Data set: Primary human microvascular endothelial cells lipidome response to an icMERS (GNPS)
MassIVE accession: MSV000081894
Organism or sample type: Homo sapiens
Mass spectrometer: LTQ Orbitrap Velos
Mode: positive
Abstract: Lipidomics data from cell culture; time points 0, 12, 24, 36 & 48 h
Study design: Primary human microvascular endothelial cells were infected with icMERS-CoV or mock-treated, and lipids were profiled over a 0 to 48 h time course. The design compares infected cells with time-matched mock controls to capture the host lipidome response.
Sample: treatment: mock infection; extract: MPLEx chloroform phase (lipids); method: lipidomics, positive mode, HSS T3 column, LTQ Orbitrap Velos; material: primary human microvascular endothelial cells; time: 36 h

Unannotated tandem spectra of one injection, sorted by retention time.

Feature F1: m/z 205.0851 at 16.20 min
abundant (>20%) at m/z 163.2006	149.0976	135.1546.
less abundant (5-20%) at m/z 177.2148	161.2091	121.1318.
low abundance (<5%) at m/z 145.0252	111.1159	107.0857	93.0462.

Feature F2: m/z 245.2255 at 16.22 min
abundant (>20%) at m/z 245.2279	203.1607	189.2317	175.1425	163.1414	161.1635	149.1580	135.1480	121.1533.
less abundant (5-20%) at m/z 227.1434	217.2609	147.1328	137.1460	123.1295	109.1398	95.1333.
low abundance (<5%) at m/z 201.1338	133.0724.

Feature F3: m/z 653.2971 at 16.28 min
abundant (>20%) at m/z 635.3079	597.2235.
less abundant (5-20%) at m/z 598.2192	579.3355	541.1814.
low abundance (<5%) at m/z 636.3580	547.4182	546.7760	542.3246	369.1521.

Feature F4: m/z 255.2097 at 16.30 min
abundant (>20%) at m/z 237.2608	213.1538	199.1463	185.1342	145.0562.
less abundant (5-20%) at m/z 227.1846	195.1009	173.1270	171.1098	159.1851	157.1379	149.1657	147.1697	131.1111	119.1626	109.0699.
low abundance (<5%) at m/z 161.1561	133.1461.

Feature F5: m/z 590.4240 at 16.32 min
abundant (>20%) at m/z 291.2311	247.2050	177.1116	165.0906	133.0855	121.0643.
less abundant (5-20%) at m/z 447.2580	335.2563	273.2208	209.1167	191.1061	149.0958	147.0801.
low abundance (<5%) at m/z 573.3973	221.1382	163.1114	131.0699	103.0385.

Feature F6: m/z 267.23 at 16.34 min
abundant (>20%) at m/z 267.2309	249.2208	225.1268	183.1375	137.1321.
less abundant (5-20%) at m/z 231.2099	221.2259	179.1426	165.1636	165.1269	151.1477	141.0906	123.1164	113.0592	109.1007	98.9838	95.0850.
low abundance (<5%) at m/z 191.1792.

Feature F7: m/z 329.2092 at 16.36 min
abundant (>20%) at m/z 329.2103	269.1893	187.1113.
less abundant (5-20%) at m/z 227.1423	213.1268	199.1113.
low abundance (<5%) at m/z 311.1974	310.3092	300.3161	214.1321	149.0592.

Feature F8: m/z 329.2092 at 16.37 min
abundant (>20%) at m/z 311.2702	269.1504	187.1442.
less abundant (5-20%) at m/z 312.2519	273.2670	227.2367.
low abundance (<5%) at m/z 297.2669	293.2411	287.3071	283.1789	259.2803	252.9865	251.0882	245.2131	207.1226	189.2013.

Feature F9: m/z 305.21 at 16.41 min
abundant (>20%) at m/z 305.2099	287.1996	183.1375	127.0749	123.1164.
less abundant (5-20%) at m/z 287.2369	212.2367	165.1268	149.0593	137.1322	113.0591	109.1007	99.0435.
low abundance (<5%) at m/z 287.2712	165.0901	147.1165	135.0797	121.1009.

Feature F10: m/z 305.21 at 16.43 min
abundant (>20%) at m/z 287.2562	183.1303	127.0732	123.1254.
less abundant (5-20%) at m/z 269.2938	259.2011	249.1878	247.2570	245.1232	221.2137	191.1816	177.2058	165.0987	151.1897	149.0525.
low abundance (<5%) at m/z 263.3069	235.2037	179.1942.

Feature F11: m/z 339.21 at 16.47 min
abundant (>20%) at m/z 321.3447	283.1630.
less abundant (5-20%) at m/z 293.3263.
low abundance (<5%) at m/z 322.3083	303.3778	275.2961	265.2399	217.1423	149.1526	123.1240.

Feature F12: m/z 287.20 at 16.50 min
abundant (>20%) at m/z 287.1998.
less abundant (5-20%) at m/z 269.1894	217.1219.
low abundance (<5%) at m/z 269.2254	259.2048	245.1891	241.1944	231.1739	231.1376	217.1584	213.1267	203.1424	203.1063	189.1272	161.0957	149.0593	135.0801	109.1007.

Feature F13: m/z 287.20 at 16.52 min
abundant (>20%) at m/z 269.1649	245.1530	231.1506.
less abundant (5-20%) at m/z 270.2896	259.2336	243.1793	241.2139	229.1443	227.0937	217.2206	213.1936	203.2370	177.1869	175.0903	163.1965	149.1793	135.1436.
low abundance (<5%) at m/z 251.2354.

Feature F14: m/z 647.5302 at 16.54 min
abundant (>20%) at m/z 600.6040	535.4338	508.4294.
less abundant (5-20%) at m/z 629.5432	547.6657	536.4175	534.4519	526.4918	140.1472.
low abundance (<5%) at m/z 630.4976	601.6622	517.4160	509.4782	460.3947	396.3061.

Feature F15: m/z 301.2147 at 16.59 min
abundant (>20%) at m/z 283.2254	255.2404	217.1183	173.1394.
less abundant (5-20%) at m/z 273.2526	264.2401	259.1995	245.1210	243.2533	241.2251	231.1851	189.1797	179.1518	149.0682.
low abundance (<5%) at m/z 284.2636	227.2059	201.1259	95.0951.

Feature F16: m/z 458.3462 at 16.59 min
abundant (>20%) at m/z 315.1792	291.2310	247.2052	209.1165	165.0906	133.0855	121.0643	103.0385.
less abundant (5-20%) at m/z 441.3202	277.2149	271.1535	227.1272	177.1117	147.0800.
low abundance (<5%) at m/z 329.1581	233.1884	163.1109	149.0957.

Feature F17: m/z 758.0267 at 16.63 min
abundant (>20%) at m/z 741.5683	740.5944	739.6122	723.4728	722.5577	671.4153	646.5897	645.8276	503.2178	339.8904.
less abundant (5-20%) at m/z 724.7808	713.4382	697.7491	617.3539	429.1542	419.2390	281.0420	255.2863.

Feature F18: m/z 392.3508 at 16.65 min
abundant (>20%) at m/z 375.2690	374.3088.
less abundant (5-20%) at m/z 347.3596	308.2296	280.1851	262.2616.
low abundance (<5%) at m/z 329.1513	291.2571	279.2346	276.2194	250.2100	149.1252.

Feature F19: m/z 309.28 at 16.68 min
abundant (>20%) at m/z 291.2675	273.2762	251.2295.
less abundant (5-20%) at m/z 292.2387	277.1728	274.2349	263.3279	253.1885	249.2973	221.1362	165.1645	151.1612	149.1799	123.0865	109.0904.
low abundance (<5%) at m/z 267.3267	233.2406	137.1228.

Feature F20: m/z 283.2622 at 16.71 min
abundant (>20%) at m/z 265.2197	247.2584.
less abundant (5-20%) at m/z 241.1390	227.1823	213.1602	191.1787	177.1124	165.1717	151.1484	141.0877	137.0914	109.0849	95.1120.
low abundance (<5%) at m/z 239.1970	225.2542	207.1868	127.0592	125.1353.

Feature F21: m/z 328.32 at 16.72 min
abundant (>20%) at m/z 311.2282	310.3228	187.1657.
less abundant (5-20%) at m/z 269.1725.
low abundance (<5%) at m/z 312.2973	293.2965	292.3652	283.2610	282.3120	272.2216	268.2486	253.1279	250.9757	228.2717	170.1803	169.1181	140.1575.

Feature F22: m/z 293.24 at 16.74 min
abundant (>20%) at m/z 275.2136.
less abundant (5-20%) at m/z 274.3249	257.2355	247.2175.
low abundance (<5%) at m/z 275.9281	273.2507	237.2697	209.1754	149.1672	148.1447.

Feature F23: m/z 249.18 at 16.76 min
abundant (>20%) at m/z 231.1761	193.1530	165.0700	151.0770.
less abundant (5-20%) at m/z 221.2010	207.1115	203.1682	191.1470	189.2056	179.1702	177.0188	175.1995	163.1270	149.0738	137.0744	135.1799	109.0747.
low abundance (<5%) at m/z 205.1387.

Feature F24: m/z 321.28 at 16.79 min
abundant (>20%) at m/z 303.2364	209.2043.
less abundant (5-20%) at m/z 304.2581	285.1541	279.1511	275.2827	265.1200	263.2025	251.1605	237.1530	219.1828	195.1331	193.1251	191.1370	163.1481	151.1424	149.0466	123.0678.

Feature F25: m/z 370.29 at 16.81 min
abundant (>20%) at m/z 353.2643	352.3721	227.1107.
less abundant (5-20%) at m/z 315.1912.
low abundance (<5%) at m/z 328.2945	325.3878	324.3317	314.2943	310.3832	241.1478	212.2123.

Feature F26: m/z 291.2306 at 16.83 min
abundant (>20%) at m/z 273.2466.
less abundant (5-20%) at m/z 255.2233	245.2543	147.1224.
low abundance (<5%) at m/z 235.2182	195.1912	181.1225	167.1593	153.1665.

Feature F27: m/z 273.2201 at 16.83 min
abundant (>20%) at m/z 273.2205.
less abundant (5-20%) at m/z 255.2100	167.1426	159.1163	147.1164.
low abundance (<5%) at m/z 245.2258	229.1945	217.1579	215.1790	199.1475	191.1425	173.1320	149.1319	145.1008	127.1114	121.1006	119.0853	109.1007.

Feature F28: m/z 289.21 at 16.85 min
abundant (>20%) at m/z 289.2062	271.1943.
less abundant (5-20%) at m/z 261.2180	253.2012	247.2111	243.2043	233.1276	229.1833	219.1417	215.1569	205.1291	167.1478	149.1723	109.1342.
low abundance (<5%) at m/z 231.1881	191.1322	165.1328	163.0881.

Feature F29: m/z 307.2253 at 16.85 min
abundant (>20%) at m/z 307.2258	290.2229	274.2283	247.2050	220.1815.
less abundant (5-20%) at m/z 289.2521	289.2154	275.2002	273.2207	262.2283	217.1583	203.1423	123.1164	121.1008	109.1008	95.0849.
low abundance (<5%) at m/z 137.0956	135.1163.

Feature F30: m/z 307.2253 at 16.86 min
abundant (>20%) at m/z 290.2076	289.2413	275.2222	247.2084.
less abundant (5-20%) at m/z 274.3252	273.2440	272.2396	271.2108	262.2187	261.2188	251.1177	249.2964	231.1872	220.1885	165.1418	163.1208	123.1048	109.1169.

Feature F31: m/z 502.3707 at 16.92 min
abundant (>20%) at m/z 485.3794	484.4134.
less abundant (5-20%) at m/z 373.1819	361.2758.

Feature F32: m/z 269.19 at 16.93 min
abundant (>20%) at m/z 251.2315	233.2442	227.1463	213.1225.
less abundant (5-20%) at m/z 225.1975	209.1832	195.2299	163.2057	149.1385	137.1143	127.1673	111.1234.
low abundance (<5%) at m/z 252.2344	241.2794	211.2092	199.1235	191.2367	187.2268.

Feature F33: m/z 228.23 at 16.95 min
abundant (>20%) at m/z 211.1615	210.2409	193.1762.
less abundant (5-20%) at m/z 192.2181.
low abundance (<5%) at m/z 200.2386	170.1610	169.1979	166.0892	151.1443	147.1238.

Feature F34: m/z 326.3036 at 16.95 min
abundant (>20%) at m/z 326.3049	298.3098	284.2944.

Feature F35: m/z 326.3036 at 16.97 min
abundant (>20%) at m/z 309.2620	308.3038	298.3464	284.3110	183.0819.
low abundance (<5%) at m/z 299.2771	291.2703	281.2098	270.2618	266.2680	228.2365.

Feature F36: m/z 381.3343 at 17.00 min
abundant (>20%) at m/z 363.3245	345.3141	288.2676	191.1789	163.1476	151.1477	137.1320	123.1164	109.1007	95.0850.
less abundant (5-20%) at m/z 149.1320	139.1113	137.0958	135.1165	121.1007	111.1164	111.0800	97.1006.

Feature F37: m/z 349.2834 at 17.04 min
abundant (>20%) at m/z 331.3334	123.1050	109.1254.
less abundant (5-20%) at m/z 317.2483	313.3434	303.3797	293.1569	291.2604	289.2771	275.2862	265.2881	237.2690	191.2029	151.1783	147.1447	133.1311	97.1168	95.1162.

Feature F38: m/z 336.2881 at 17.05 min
abundant (>20%) at m/z 319.3152	301.3149	291.2013	273.2161	147.0803.
less abundant (5-20%) at m/z 318.2757	255.2274	167.1079.
low abundance (<5%) at m/z 280.1163	252.3101	245.1916	240.2259	226.2166	212.2145	198.2382	195.1031.

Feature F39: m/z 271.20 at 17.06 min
abundant (>20%) at m/z 253.2304	243.1902	215.1193.
less abundant (5-20%) at m/z 229.1706	227.2371	225.1711	213.1474	211.1358	201.1694	197.1897	187.1966	177.2067	165.0785	163.1077	161.1268	145.1127.
low abundance (<5%) at m/z 209.1730	147.1589.

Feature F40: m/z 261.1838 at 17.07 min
abundant (>20%) at m/z 261.1841.
less abundant (5-20%) at m/z 243.1738	191.1062	177.0905	149.0593.
low abundance (<5%) at m/z 243.2102	233.1517	217.1581	215.1423	205.1217	201.1267	187.1112	173.0956	163.1118	149.0958	139.1112	135.0800	121.1007.

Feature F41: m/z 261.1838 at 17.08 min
abundant (>20%) at m/z 243.2184	205.1717	191.0622	177.0991	107.1381.
less abundant (5-20%) at m/z 233.2154	217.1499	215.1624	203.1115	187.1484	165.1141	151.1896	149.0512	139.0402	135.0861.
low abundance (<5%) at m/z 219.2268	201.1509	109.0587.

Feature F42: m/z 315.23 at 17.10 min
abundant (>20%) at m/z 298.2583	297.2162	259.1316	149.0768	117.0563.
less abundant (5-20%) at m/z 287.1485	273.2161	269.2329	255.2626	245.2792	233.1682	231.2399	217.2640	209.1220	203.1298	193.0960	165.0899	133.0787.

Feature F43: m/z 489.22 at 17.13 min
abundant (>20%) at m/z 471.2401	383.1833	369.1977	293.0753	265.1538	229.0744	119.0207	105.0544.
less abundant (5-20%) at m/z 472.2883	433.2259	377.3186	247.0932	233.0801	209.1659	207.0649	203.0890	185.1508	157.0138.

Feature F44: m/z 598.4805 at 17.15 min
abundant (>20%) at m/z 581.4894	291.2452	273.2257	255.2590.
less abundant (5-20%) at m/z 580.8698	487.4579	308.1777	147.1376.
low abundance (<5%) at m/z 553.7108	542.3856	535.4850	517.4512	460.3543	372.3518	229.1369	228.2175	184.1765	167.1692.

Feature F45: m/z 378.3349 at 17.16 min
abundant (>20%) at m/z 378.3310	360.3331	88.1237.
less abundant (5-20%) at m/z 361.2396	333.2161	273.2555.
low abundance (<5%) at m/z 350.3777	343.4172	320.3633	305.2178	291.2571	254.7710	248.2227	245.2411	99.1245.

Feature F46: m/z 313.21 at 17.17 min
abundant (>20%) at m/z 295.2425	285.3288	284.3180	253.2152.
less abundant (5-20%) at m/z 294.3631	281.3095	277.3339	271.2675	267.2305	257.2846	243.2188	239.2940	215.1745	201.2587	155.1496	149.1158	95.1093.
low abundance (<5%) at m/z 109.1111.

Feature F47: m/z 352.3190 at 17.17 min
abundant (>20%) at m/z 352.3218	335.2934	123.1165	109.1008	95.0850.
less abundant (5-20%) at m/z 317.2830	299.2721	195.1738	161.1320	151.1478	142.1587	141.1270	137.1321	135.1165	121.1007	97.1007.
low abundance (<5%) at m/z 307.2984	149.1318.

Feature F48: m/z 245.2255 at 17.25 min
abundant (>20%) at m/z 245.2258.
less abundant (5-20%) at m/z 189.1634	163.1477	161.1320	149.1321	135.1165	109.1008.
low abundance (<5%) at m/z 203.1791	189.1269	175.1478	175.1109	147.1164	137.1322	133.1007	123.1164	121.1008	107.0852	95.0850.

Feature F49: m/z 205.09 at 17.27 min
abundant (>20%) at m/z 187.2367	163.0553	149.0971	135.0678	121.1330	109.1304.
less abundant (5-20%) at m/z 177.2302	159.0578	107.0526	95.1288.
low abundance (<5%) at m/z 203.1567	188.1249	164.0249	147.1011.

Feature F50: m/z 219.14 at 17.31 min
abundant (>20%) at m/z 201.1193	191.1517	149.1275	135.0867.
less abundant (5-20%) at m/z 178.1665	177.2283	173.2127	161.1219	159.0480	145.1293	131.0783	121.1515	119.1122	107.1471.
low abundance (<5%) at m/z 147.1270	144.1889.

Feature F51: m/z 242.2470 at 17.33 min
abundant (>20%) at m/z 225.1968	224.1479	207.2021.
less abundant (5-20%) at m/z 200.1914	196.1321	186.0984	157.1132	116.1489.
low abundance (<5%) at m/z 173.1205	171.1272	170.1816	169.0742	158.2083	147.0402	143.1086	129.1501	119.1354	96.9651.

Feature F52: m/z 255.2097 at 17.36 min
abundant (>20%) at m/z 213.1658	199.1661	145.1550.
less abundant (5-20%) at m/z 237.2103	227.1997	195.1279	185.1576	173.2087	171.0862	159.1850	157.1563	147.1635	131.0794.
low abundance (<5%) at m/z 219.1890	149.1099	133.1565	123.1255	119.0987.

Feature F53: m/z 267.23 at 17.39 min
abundant (>20%) at m/z 267.2310	249.2208	183.1375	137.1322.
less abundant (5-20%) at m/z 231.2100	221.2260	179.1426	165.1634	165.1270	155.1065	151.1478	141.0908	123.1165	113.0593	109.1008	97.1006	95.0850.
low abundance (<5%) at m/z 197.1531.

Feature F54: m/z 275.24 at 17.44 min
abundant (>20%) at m/z 257.2144.
less abundant (5-20%) at m/z 247.2805	219.1653	205.1178	201.2334	191.1255	149.1133	148.1077.
low abundance (<5%) at m/z 231.2222	229.1482	215.2108	177.1709	175.1599	169.1861	168.1935	151.1497	147.1645	107.0775.

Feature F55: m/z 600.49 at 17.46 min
abundant (>20%) at m/z 184.0730	177.1117	133.0856.
less abundant (5-20%) at m/z 583.4424	544.1927	487.4236	415.2536	301.2720	257.2493	256.2354	255.2309	221.1375	117.0904.
low abundance (<5%) at m/z 371.2279	265.1639	262.0490	175.0973	97.1008.

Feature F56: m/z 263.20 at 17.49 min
abundant (>20%) at m/z 263.2000.
less abundant (5-20%) at m/z 179.1065	175.1115	165.0908	161.0959	151.0750	149.0959	135.0803	123.1166.
low abundance (<5%) at m/z 245.2259	245.1897	189.1271	163.1118	147.0803	109.1008	97.1007	95.0851	95.0157.

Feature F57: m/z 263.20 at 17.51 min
abundant (>20%) at m/z 245.2310	175.1312.
less abundant (5-20%) at m/z 207.1280	205.2451	193.2303	189.1294	179.0804	177.2050	165.1714	163.1299	161.1281	151.1211	149.0854	135.0502	123.1066	109.1506	97.1221	95.0593.

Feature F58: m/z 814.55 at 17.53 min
abundant (>20%) at m/z 797.5797	255.2103.
less abundant (5-20%) at m/z 629.6160.
low abundance (<5%) at m/z 805.6351.

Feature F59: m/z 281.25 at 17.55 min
abundant (>20%) at m/z 281.2514	263.2649	245.2265.
less abundant (5-20%) at m/z 264.2866	246.2953	239.2865	235.2064	225.1623	223.2414	207.1194	205.2147	197.2159	179.1403	165.1992	151.1897	149.1284	137.1037	123.1616.

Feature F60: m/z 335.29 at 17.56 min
abundant (>20%) at m/z 317.2643.
less abundant (5-20%) at m/z 299.3414	279.2865	265.1305	251.2145	233.1098	223.2070	221.1649	209.2123	179.2177	165.1630	123.1233.
low abundance (<5%) at m/z 293.2361	277.2470	247.2190	195.2460	133.0996	109.0996.

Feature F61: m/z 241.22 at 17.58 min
abundant (>20%) at m/z 223.1841	205.1782.
less abundant (5-20%) at m/z 185.1491	171.0787	157.1295	143.1023.
low abundance (<5%) at m/z 209.2549	199.1884	195.1974	159.1268	153.1361	139.1838	129.0551	111.1251.

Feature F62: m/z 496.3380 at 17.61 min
abundant (>20%) at m/z 478.3423	184.0740.
less abundant (5-20%) at m/z 479.3822	104.1087.

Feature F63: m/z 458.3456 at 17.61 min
abundant (>20%) at m/z 315.1792	291.2313	247.2052	209.1167	165.0907	133.0856	121.0644.
less abundant (5-20%) at m/z 441.3185	271.1530	227.1273	177.1114	149.0954	147.0801	103.0384.
low abundance (<5%) at m/z 193.1219	163.1114	135.0797	109.1012.

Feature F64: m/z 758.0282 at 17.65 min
abundant (>20%) at m/z 741.5645	740.5659	722.5440	646.4990	339.9162.
less abundant (5-20%) at m/z 739.5795	723.5702	712.5388	699.7528	671.3778	645.5760	282.2790	281.2332	255.2276.
low abundance (<5%) at m/z 694.9467	683.7261	372.3425	184.1725.

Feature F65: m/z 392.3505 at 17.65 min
abundant (>20%) at m/z 374.2421	308.1957	276.1924	273.1474	262.1768.
less abundant (5-20%) at m/z 374.3077	291.1581	250.1775	245.1532	203.1060	178.1195	156.1375	128.1063	123.1159	116.1063	102.0907.
low abundance (<5%) at m/z 322.1888	221.1746.

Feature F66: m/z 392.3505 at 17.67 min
abundant (>20%) at m/z 375.2952	374.3147.
less abundant (5-20%) at m/z 347.3669	308.2166	291.1953	280.1628	262.2014	250.2061	102.1180.
low abundance (<5%) at m/z 346.3386	336.8987	279.2016	276.2616	249.1421	236.1872	221.2737	220.1950	149.0638.

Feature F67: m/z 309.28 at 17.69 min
abundant (>20%) at m/z 291.2583	273.2836	251.2494.
less abundant (5-20%) at m/z 292.2957	277.2744	253.2261	221.1772	167.1374	165.2131	151.1704	149.0779	137.1695	123.1399	109.1039.
low abundance (<5%) at m/z 249.3113	225.2393	207.2588	95.1247.

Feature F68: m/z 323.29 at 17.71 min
abundant (>20%) at m/z 323.2943	305.2889	287.2816.
less abundant (5-20%) at m/z 277.3358	267.1744	265.2517	263.2875	239.1996	191.2165	165.1971	123.1096	109.0960.
low abundance (<5%) at m/z 306.2380	207.2432	205.2047	201.1507	197.1687	149.1260.

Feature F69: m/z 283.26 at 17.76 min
abundant (>20%) at m/z 265.1981	247.2141.
less abundant (5-20%) at m/z 241.0991	213.1649	191.2451	165.1784	163.1619	151.1385	123.0852	109.1199.
low abundance (<5%) at m/z 225.2454	207.2455	181.1886	177.1933	155.0764	141.1165	111.1520	99.0940.

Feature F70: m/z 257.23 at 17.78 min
abundant (>20%) at m/z 239.2175	215.2164	201.1848	187.2057	173.1300.
less abundant (5-20%) at m/z 229.1845	159.1869	147.1479	135.1463	133.0899	123.1636	119.1237	109.0988.
low abundance (<5%) at m/z 221.2420	197.1900	189.2148	145.1333	131.0577.

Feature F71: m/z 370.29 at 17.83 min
abundant (>20%) at m/z 353.2620	352.3272	227.0957.
less abundant (5-20%) at m/z 310.2669.
low abundance (<5%) at m/z 335.3027	334.2928	325.2127	315.3001	314.2199	241.2318.

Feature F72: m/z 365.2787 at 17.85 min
abundant (>20%) at m/z 347.2820.
less abundant (5-20%) at m/z 348.3049	329.3735	309.3212	307.3064	305.2758	221.2210	123.0804.
low abundance (<5%) at m/z 323.4019	319.3640	291.2574	243.1050	205.2344	193.2002	191.2012	165.1370	149.1476	137.1036.

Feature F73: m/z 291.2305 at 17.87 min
abundant (>20%) at m/z 273.1872.
less abundant (5-20%) at m/z 255.2206	245.2297	147.1696.
low abundance (<5%) at m/z 235.2224	195.1311	181.1191	167.1065	109.0683.

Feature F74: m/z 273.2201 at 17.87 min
abundant (>20%) at m/z 273.2205.
less abundant (5-20%) at m/z 255.2099	167.1426	159.1164	147.1164.
low abundance (<5%) at m/z 245.2260	229.1944	217.1581	215.1790	213.1633	199.1476	191.1427	149.1321	145.1007	133.1007	127.1114	119.0851	109.1008.
